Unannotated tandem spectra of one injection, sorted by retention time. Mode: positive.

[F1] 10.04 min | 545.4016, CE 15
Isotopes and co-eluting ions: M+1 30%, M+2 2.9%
m_z <- c(122.9249, 171.0878, 190.9122, 190.9726, 205.9575, 216.8407, 216.9276, 232.1540, 258.8931, 277.0999, 313.2517, 395.6854, 525.1559, 545.4056)
height <- c(46, 37, 26, 27, 20, 21, 22, 21, 30, 23, 31, 34, 32, 100)

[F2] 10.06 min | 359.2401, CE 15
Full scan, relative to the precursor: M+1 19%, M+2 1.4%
m_z <- c(117.9253, 155.0647, 161.0707, 171.1757, 198.1850, 226.1756, 232.1245, 246.1846, 314.1884, 324.3866, 333.8566, 337.6851, 359.2371, 359.2444)
height <- c(13, 12, 15, 13, 10, 20, 11, 16, 10, 11, 19, 12, 81, 100)

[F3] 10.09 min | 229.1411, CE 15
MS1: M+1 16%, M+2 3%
m_z <- c(124.0859, 129.0648, 134.0683, 134.0755, 148.0873, 157.0703, 168.0698, 173.1054, 174.1258, 175.0980, 187.0847, 189.0797, 197.0459, 214.1619)
height <- c(46, 50, 48, 77, 55, 55, 52, 41, 80, 96, 52, 80, 100, 43)

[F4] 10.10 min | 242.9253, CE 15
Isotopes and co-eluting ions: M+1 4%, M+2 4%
m_z <- c(124.0880, 138.0913, 142.0787, 145.0750, 157.0996, 161.1060, 183.0193, 183.0902, 184.0886, 197.1122, 204.1243, 210.1303, 211.0605, 230.1937)
height <- c(33, 62, 28, 36, 36, 41, 40, 29, 29, 100, 34, 31, 29, 91)

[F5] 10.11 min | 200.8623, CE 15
m_z <- c(122.0713, 133.0757, 140.0466, 145.0758, 145.1913, 147.0675, 147.0841, 149.1074, 161.1060, 162.1034, 163.0978, 169.0358, 185.1102, 187.0665)
height <- c(40, 35, 35, 100, 40, 54, 50, 31, 42, 56, 77, 46, 40, 85)

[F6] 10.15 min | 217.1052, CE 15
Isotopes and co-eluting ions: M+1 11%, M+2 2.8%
m_z <- c(107.0591, 121.0658, 128.0613, 129.0689, 132.0773, 137.0915, 143.0748, 143.1013, 146.0967, 148.0870, 159.0956, 174.1337, 179.0955, 204.0862)
height <- c(40, 58, 52, 46, 100, 48, 56, 44, 73, 52, 50, 52, 54, 92)

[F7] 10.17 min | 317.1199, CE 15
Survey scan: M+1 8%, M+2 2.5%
m_z <- c(115.0533, 137.0570, 161.1351, 165.0917, 167.1113, 178.9237, 180.9536, 184.8908, 204.8870, 250.1328, 262.1145, 273.0565, 304.1438, 317.1222)
height <- c(24, 10, 13, 21, 19, 24, 19, 17, 21, 24, 17, 23, 15, 100)

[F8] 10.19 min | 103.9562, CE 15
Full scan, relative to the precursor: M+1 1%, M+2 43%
m_z <- c(100.6571, 100.6970)
height <- c(100, 80)

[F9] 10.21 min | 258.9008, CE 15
m_z <- c(105.0702, 108.0832, 133.0732, 136.0905, 144.0845, 147.0914, 150.0706, 161.0953, 172.1007, 174.1020, 199.0891, 203.1318, 218.1407, 236.0476)
height <- c(35, 44, 44, 74, 37, 61, 100, 28, 63, 56, 78, 50, 100, 31)

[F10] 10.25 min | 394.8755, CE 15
m_z <- c(128.0700, 132.0892, 135.0038, 168.0825, 179.9732, 209.1217, 265.1299, 270.2407, 299.1793, 339.1808, 348.1185)
height <- c(82, 62, 88, 100, 76, 56, 44, 65, 71, 85, 62)

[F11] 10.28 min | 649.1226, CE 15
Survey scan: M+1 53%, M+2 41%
m_z <- c(158.9648, 230.9867, 242.8450, 311.0047, 320.0224, 396.7454, 426.1216, 460.8190, 462.8697, 538.1133, 542.2277, 600.4828, 617.2261, 649.1236)
height <- c(31, 16, 16, 20, 21, 25, 25, 16, 23, 33, 17, 18, 20, 100)

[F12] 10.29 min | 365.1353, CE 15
m_z <- c(142.9398, 154.9698, 157.1003, 214.1242, 215.1290, 258.8265, 288.6960, 291.1575, 328.2579, 357.8419)
height <- c(77, 41, 72, 49, 56, 43, 54, 100, 59, 62)

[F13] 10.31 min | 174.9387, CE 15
m_z <- c(105.0690, 106.0648, 108.0791, 123.0899, 131.0739, 132.0817, 133.0612, 134.0802, 136.1123, 160.0775, 160.1004, 161.0922, 162.1007, 164.0409)
height <- c(44, 60, 44, 47, 50, 100, 46, 54, 71, 83, 90, 48, 48, 83)

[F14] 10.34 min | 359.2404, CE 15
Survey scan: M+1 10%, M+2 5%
m_z <- c(117.0554, 132.9875, 153.0404, 186.0654, 188.8734, 224.0330, 297.2089, 316.1384, 317.2122, 337.3787, 340.9397, 359.2404)
height <- c(6, 6, 5, 3, 4, 2, 5, 7, 5, 3, 3, 100)

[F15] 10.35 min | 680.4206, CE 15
m_z <- c(122.9231, 122.9277, 174.2088, 227.9574, 247.2452, 271.1244, 392.4200, 454.0068, 455.7371, 504.2689, 618.2701, 624.6554, 650.6445, 680.4149)
height <- c(41, 21, 20, 20, 25, 25, 22, 19, 19, 27, 28, 19, 23, 100)

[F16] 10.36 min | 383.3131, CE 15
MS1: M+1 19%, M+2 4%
m_z <- c(149.0454, 158.0972, 196.0070, 343.1299, 383.3076)
height <- c(18, 18, 19, 39, 100)

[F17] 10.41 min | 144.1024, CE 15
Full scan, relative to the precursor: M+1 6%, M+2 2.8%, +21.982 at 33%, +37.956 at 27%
m_z <- c(101.8964, 103.9561, 104.0490, 104.1316, 104.9537, 106.8695, 115.0531, 117.0597, 119.8500, 125.9023, 133.0907, 139.1279, 144.0995, 144.1061)
height <- c(41, 41, 59, 67, 37, 29, 53, 71, 35, 29, 37, 100, 31, 55)

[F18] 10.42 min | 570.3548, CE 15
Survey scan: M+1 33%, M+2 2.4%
m_z <- c(182.0606, 189.0536, 216.8342, 232.8161, 239.2379, 240.0022, 257.0134, 274.7852, 293.2806, 343.0640, 365.3630, 369.7883, 383.1211, 475.5142)
height <- c(100, 46, 36, 62, 71, 36, 46, 48, 33, 38, 56, 57, 34, 38)

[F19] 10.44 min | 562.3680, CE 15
m_z <- c(122.9257, 218.0321, 276.8369, 291.9198, 357.1981, 360.0249, 405.2708, 415.9842, 436.1007, 467.9690, 474.2162, 493.2717, 513.1608, 527.8243)
height <- c(59, 23, 58, 27, 23, 36, 26, 36, 23, 53, 32, 24, 73, 100)

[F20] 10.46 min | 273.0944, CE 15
m_z <- c(101.0414, 118.0446, 131.0215, 136.1281, 151.1801, 152.8232, 161.1037, 173.1173, 195.8050, 211.9256, 216.0369, 216.0787, 233.0747, 244.2745)
height <- c(60, 55, 48, 48, 46, 52, 100, 57, 51, 65, 63, 48, 45, 69)

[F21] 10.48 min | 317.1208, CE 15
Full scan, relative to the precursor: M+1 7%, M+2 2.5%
m_z <- c(108.1359, 143.0089, 177.0093, 182.0549, 209.0940, 230.2862, 237.0959, 258.8135, 264.1166, 264.1245, 285.1153, 288.1976, 291.2108, 292.0767)
height <- c(56, 97, 61, 62, 68, 44, 94, 53, 59, 50, 71, 53, 44, 100)

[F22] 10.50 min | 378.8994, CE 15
m_z <- c(105.0712, 162.0332, 184.8866, 200.8638, 210.9178, 212.1040, 368.2482)
height <- c(34, 100, 33, 33, 33, 48, 43)

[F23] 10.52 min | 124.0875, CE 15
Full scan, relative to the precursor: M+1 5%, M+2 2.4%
m_z <- c(103.2597, 105.2863, 107.4484, 110.7648, 111.5177, 112.6206, 115.4947, 115.6254, 116.2185, 118.4933, 118.5608, 120.0678, 121.4774, 124.0887)
height <- c(18, 13, 15, 18, 15, 12, 24, 11, 17, 24, 28, 14, 25, 100)

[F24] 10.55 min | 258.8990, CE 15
m_z <- c(125.0865, 134.0710, 144.0823, 148.0774, 158.0855, 174.1135, 177.1150, 187.1322, 190.1201, 196.0824, 198.1278, 200.1255, 219.0461, 232.1874)
height <- c(94, 100, 85, 72, 40, 57, 74, 34, 36, 60, 34, 45, 38, 72)

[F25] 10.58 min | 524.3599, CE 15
m_z <- c(122.9225, 156.0805, 184.8864, 186.9166, 202.8410, 223.0934, 244.0946, 311.0988, 322.9214, 331.1150, 358.1516, 385.1620, 442.2742, 524.3572)
height <- c(16, 19, 17, 11, 9, 9, 13, 14, 10, 9, 20, 11, 25, 100)

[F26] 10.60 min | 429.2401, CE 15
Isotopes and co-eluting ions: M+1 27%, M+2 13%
m_z <- c(138.0547, 149.8529, 163.1904, 176.9832, 183.2368, 245.1260, 259.2146, 268.9013, 306.2185, 311.2915, 312.7067, 344.2184, 368.2017, 389.4258)
height <- c(40, 35, 37, 44, 35, 41, 47, 35, 57, 100, 46, 58, 34, 41)

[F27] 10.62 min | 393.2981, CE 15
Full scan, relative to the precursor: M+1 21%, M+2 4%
m_z <- c(121.0290, 122.9221, 123.1174, 149.0203, 174.9877, 184.8938, 236.1148, 254.8266, 263.7762, 292.2226, 296.8096, 309.3279, 375.2409, 393.2958)
height <- c(10, 5, 6, 7, 11, 6, 5, 8, 7, 8, 16, 5, 7, 100)

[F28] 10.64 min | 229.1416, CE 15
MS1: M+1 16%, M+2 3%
m_z <- c(108.0582, 132.0714, 142.0884, 148.0856, 154.9327, 159.0899, 163.0871, 174.1306, 186.1050, 189.1312, 190.1009, 197.0958, 201.1503, 229.1403)
height <- c(20, 13, 24, 22, 16, 24, 31, 22, 16, 17, 17, 14, 11, 100)

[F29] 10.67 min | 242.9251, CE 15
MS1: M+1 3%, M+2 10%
m_z <- c(105.0712, 135.0914, 136.1006, 137.8293, 148.1089, 157.0538, 158.0613, 158.0983, 160.1115, 161.0936, 184.0952, 185.1048, 187.1057, 202.1396)
height <- c(40, 34, 77, 40, 66, 32, 53, 45, 34, 60, 36, 55, 49, 100)

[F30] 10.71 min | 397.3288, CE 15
m_z <- c(216.9084, 225.0727, 287.1043, 297.2167, 350.2381, 369.1875)
height <- c(54, 54, 41, 92, 100, 78)

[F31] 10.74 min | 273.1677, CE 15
m_z <- c(105.0697, 108.0718, 122.0613, 124.0680, 150.0895, 162.0687, 167.9039, 169.0863, 180.0678, 190.9391, 197.9015, 242.1529, 258.1038, 273.1685)
height <- c(30, 41, 66, 34, 100, 40, 60, 48, 52, 54, 88, 40, 58, 56)

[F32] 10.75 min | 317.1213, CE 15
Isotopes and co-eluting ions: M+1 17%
m_z <- c(109.0811, 161.1171, 214.1353, 229.1023, 238.1470, 253.9202, 259.1166, 259.1513, 272.2296, 289.1039, 311.0833, 317.1222)
height <- c(15, 41, 25, 12, 14, 23, 42, 13, 26, 16, 17, 100)

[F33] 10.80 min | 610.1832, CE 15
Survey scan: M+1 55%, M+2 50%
m_z <- c(147.0654, 149.0444, 221.0849, 222.0873, 266.9998, 267.9986, 268.9954, 281.0512, 283.0502, 355.0700, 356.0705, 357.0694, 400.9823, 415.0403)
height <- c(36, 11, 42, 9, 46, 13, 14, 53, 8, 100, 33, 29, 18, 8)

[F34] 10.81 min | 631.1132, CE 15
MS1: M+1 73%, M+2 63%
m_z <- c(122.9226, 177.0529, 263.0984, 294.8098, 308.2274, 347.0143, 365.6756, 397.9944, 407.1812, 416.9097, 497.5190, 542.7100, 617.5692, 631.1122)
height <- c(4, 7, 3, 4, 4, 3, 3, 4, 3, 3, 3, 6, 3, 100)

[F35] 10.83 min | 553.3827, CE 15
m_z <- c(114.8970, 216.8376, 216.9998, 224.0332, 264.8452, 280.8401, 352.0268, 385.2578, 464.6866, 483.3620, 505.3429, 515.0424, 553.3780, 553.3885)
height <- c(9, 8, 7, 17, 15, 19, 7, 8, 16, 9, 8, 14, 100, 39)

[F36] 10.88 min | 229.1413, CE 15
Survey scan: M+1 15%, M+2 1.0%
m_z <- c(100.0736, 115.0546, 128.0511, 129.0699, 132.0716, 145.0786, 150.0678, 157.0868, 159.0928, 170.2136, 171.1035, 172.0900, 177.0358, 188.1174)
height <- c(39, 40, 38, 100, 44, 68, 52, 44, 46, 48, 40, 74, 42, 56)

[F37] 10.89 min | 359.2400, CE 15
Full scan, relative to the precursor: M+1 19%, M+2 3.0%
m_z <- c(106.9520, 111.9102, 131.1113, 224.0314, 241.2969, 251.8283, 268.2994, 301.0829, 303.1426, 359.2399)
height <- c(6, 4, 4, 4, 6, 3, 6, 5, 4, 100)

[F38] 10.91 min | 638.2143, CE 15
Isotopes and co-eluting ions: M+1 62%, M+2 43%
m_z <- c(106.9528, 232.8981, 273.8627, 357.0855, 420.7859, 461.2213, 473.4911, 478.9234, 502.4471, 531.1506, 541.3860, 565.2665, 589.4696, 607.8755)
height <- c(59, 100, 47, 67, 59, 43, 53, 65, 55, 71, 57, 51, 49, 45)

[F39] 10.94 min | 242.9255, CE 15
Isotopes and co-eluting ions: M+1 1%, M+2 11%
m_z <- c(108.0829, 124.0874, 128.0623, 142.0567, 159.0930, 161.8456, 175.1290, 185.1068, 192.2086, 199.1251, 203.1047, 214.0829, 224.2212, 238.3029)
height <- c(37, 100, 45, 35, 37, 71, 63, 33, 59, 35, 89, 31, 45, 53)

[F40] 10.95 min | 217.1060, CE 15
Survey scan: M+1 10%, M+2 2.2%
m_z <- c(117.0576, 118.0511, 118.0668, 120.0833, 132.0858, 134.0064, 136.0855, 141.0659, 147.0596, 175.1071, 177.0718, 182.0930, 189.1159, 201.0580)
height <- c(50, 59, 61, 34, 100, 36, 55, 47, 66, 70, 50, 64, 48, 100)

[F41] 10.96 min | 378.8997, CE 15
m_z <- c(153.9527, 282.1672, 302.9904, 323.1471, 355.1677)
height <- c(45, 100, 97, 41, 68)

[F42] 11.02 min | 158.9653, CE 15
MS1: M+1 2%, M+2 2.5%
m_z <- c(128.0613, 134.0958, 136.0877, 142.0639, 143.0730, 144.0752, 146.0991, 147.1020)
height <- c(49, 58, 45, 38, 100, 58, 55, 52)

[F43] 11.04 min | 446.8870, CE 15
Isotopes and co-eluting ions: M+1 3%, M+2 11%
m_z <- c(106.9523, 116.8912, 169.0977, 174.9393, 176.9450, 177.0453, 190.0933, 433.5138)
height <- c(92, 63, 100, 100, 70, 56, 52, 89)

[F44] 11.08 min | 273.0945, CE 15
m_z <- c(119.0594, 122.9273, 133.0744, 134.0735, 144.0825, 161.1209, 180.0817, 186.1262, 189.1498, 217.1052, 223.1882, 255.2245, 258.1620, 263.1815)
height <- c(41, 43, 43, 100, 74, 52, 39, 46, 44, 35, 37, 54, 44, 43)

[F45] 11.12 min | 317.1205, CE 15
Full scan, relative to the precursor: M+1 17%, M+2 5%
m_z <- c(111.0489, 149.0418, 162.0190, 172.8020, 177.0909, 204.9617, 232.1540, 249.0501, 255.9582, 259.0862, 260.8805, 289.1263, 291.7020, 317.1220)
height <- c(23, 24, 19, 29, 19, 23, 20, 25, 27, 20, 19, 22, 20, 100)

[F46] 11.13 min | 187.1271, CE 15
m_z <- c(109.0829, 130.1263, 137.0870, 144.0821, 145.1173, 147.0820, 150.1018, 154.0187, 155.0647, 161.0931, 162.1132, 171.0901, 174.1884)
height <- c(46, 38, 51, 82, 72, 36, 77, 44, 100, 54, 41, 79, 56)

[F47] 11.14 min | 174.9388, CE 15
m_z <- c(103.0566, 119.0681, 121.0879, 133.0650, 133.0807, 134.0961, 135.0926, 136.0224, 137.0987, 143.0760, 144.0767, 146.0743, 147.0794, 163.1242)
height <- c(30, 30, 36, 50, 100, 36, 36, 30, 42, 34, 32, 64, 32, 74)

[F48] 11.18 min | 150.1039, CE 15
m_z <- c(107.1219, 109.0738, 111.0663, 119.0618, 120.0825, 136.0949)
height <- c(100, 30, 56, 53, 23, 33)

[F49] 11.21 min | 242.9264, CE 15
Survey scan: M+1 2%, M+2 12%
m_z <- c(100.8945, 107.0586, 124.0859, 138.1017, 144.1266, 159.0933, 184.0808, 184.0868, 186.0315, 198.1270, 201.1223, 218.8113)
height <- c(100, 77, 74, 47, 60, 54, 25, 78, 57, 54, 46, 66)

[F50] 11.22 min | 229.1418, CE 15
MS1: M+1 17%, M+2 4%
m_z <- c(107.0608, 109.0088, 119.0642, 122.0735, 137.0890, 148.0897, 159.0697, 174.0328, 175.1215, 184.0493, 187.1012, 189.1408, 190.1377, 213.1077)
height <- c(68, 63, 61, 65, 56, 56, 100, 59, 85, 59, 59, 73, 68, 63)

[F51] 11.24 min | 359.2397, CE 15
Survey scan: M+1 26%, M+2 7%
m_z <- c(174.1302, 224.0252, 268.2977, 290.1110, 302.2242, 359.2346, 359.2437)
height <- c(9, 18, 8, 9, 10, 100, 97)

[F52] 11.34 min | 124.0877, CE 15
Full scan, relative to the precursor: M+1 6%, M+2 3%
m_z <- c(121.2251, 124.0874)
height <- c(100, 95)

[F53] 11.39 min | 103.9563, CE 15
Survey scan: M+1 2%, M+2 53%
m_z <- c(102.6059, 103.8739)
height <- c(100, 67)

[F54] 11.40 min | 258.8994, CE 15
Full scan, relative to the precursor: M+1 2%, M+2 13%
m_z <- c(117.8357, 135.0955, 144.0764, 146.0705, 162.0758, 174.0739, 189.1401, 192.1100, 200.0852, 200.1211, 219.1512, 231.8687, 244.1824, 252.8523)
height <- c(63, 100, 60, 37, 40, 72, 35, 39, 32, 33, 35, 91, 35, 33)

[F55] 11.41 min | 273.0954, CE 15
m_z <- c(119.0847, 131.0864, 145.0874, 149.0861, 150.1008, 151.0549, 156.1852, 170.0728, 184.0742, 185.1327, 201.0428, 215.1570, 235.0729, 273.0963)
height <- c(48, 100, 48, 58, 48, 48, 100, 71, 74, 48, 100, 71, 52, 76)

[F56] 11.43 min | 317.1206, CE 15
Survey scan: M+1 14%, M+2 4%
m_z <- c(133.0782, 145.0101, 188.1281, 237.0140, 237.1154, 241.0980, 273.1288, 295.3611, 317.1210)
height <- c(96, 43, 33, 50, 52, 48, 52, 50, 100)

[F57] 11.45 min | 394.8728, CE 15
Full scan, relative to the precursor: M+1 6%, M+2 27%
m_z <- c(140.8308, 143.0331, 146.9380, 252.0085, 266.8851, 276.8370, 286.2903, 298.2043, 310.1820, 312.1709, 326.9643, 345.1274, 357.1445, 371.4328)
height <- c(40, 100, 59, 52, 61, 75, 44, 48, 77, 69, 43, 41, 71, 49)

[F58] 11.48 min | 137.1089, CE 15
m_z <- c(121.0854, 137.1110)
height <- c(100, 68)

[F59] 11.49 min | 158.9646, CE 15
m_z <- c(108.0800, 119.0593, 120.0578, 134.0968, 143.0721, 144.0811, 146.0621, 147.0644, 148.0737, 156.0849)
height <- c(100, 43, 35, 49, 31, 33, 36, 39, 82, 55)

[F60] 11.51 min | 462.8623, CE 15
m_z <- c(122.9273, 174.9340, 200.9501, 235.9925, 290.2107, 299.1857, 357.1467, 421.2092, 447.1825)
height <- c(62, 93, 55, 100, 66, 66, 79, 90, 66)

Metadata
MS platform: Waters SYNAPT G2-S
